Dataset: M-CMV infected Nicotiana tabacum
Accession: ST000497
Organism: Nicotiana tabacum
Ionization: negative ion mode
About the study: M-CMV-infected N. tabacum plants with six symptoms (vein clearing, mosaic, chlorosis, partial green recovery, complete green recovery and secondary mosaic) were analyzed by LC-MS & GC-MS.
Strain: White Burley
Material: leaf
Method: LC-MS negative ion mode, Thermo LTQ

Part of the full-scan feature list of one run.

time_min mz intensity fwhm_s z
0.74 96.1 1.6e3 5 -
0.74 538.9 1.4e3 2 -
0.74 505.1 8.1e2 2 -
0.74 640.1 7.3e2 2 -
0.74 686.2 7.1e2 2 -
0.75 461.1 4.8e3 3 -
0.75 439.2 2.2e3 7 -
0.75 473.2 2.1e3 4 -
0.75 296.1 2.0e3 3 -
0.75 583.2 1.6e3 2 -
0.75 499.0 1.6e3 4 -
0.75 632.8 1.5e3 3 1
0.75 282.6 1.4e3 4 -
0.75 258.2 1.2e3 7 -
0.75 518.2 9.6e2 5 -
0.75 156.2 9.2e2 4 -
0.75 549.0 7.7e2 4 -
0.76 437.2 6.1e3 3 1
0.76 90.2 4.0e3 11 -
0.76 478.0 2.0e3 4 -
0.76 266.1 1.6e3 7 -
0.76 483.1 1.1e3 4 -
0.76 399.9 7.3e2 4 -
0.77 159.1 6.9e3 6 -
0.77 177.1 4.1e3 15 -
0.77 275.1 3.9e3 3 -
0.77 323.1 3.4e3 3 -
0.77 334.9 3.0e3 2 -
0.77 492.8 2.1e3 3 1
0.77 330.3 1.3e3 5 -
0.77 535.2 1.1e3 2 -
0.77 317.8 8.9e2 7 -
0.78 316.0 2.8e3 5 -
0.78 220.0 2.2e3 6 -
0.78 240.0 1.8e3 5 -
0.78 470.9 1.0e3 3 -
0.78 80.4 8.5e2 3 -
0.78 284.2 4.9e3 3 -
0.78 203.1 4.6e3 7 -
0.78 236.2 1.9e3 6 -
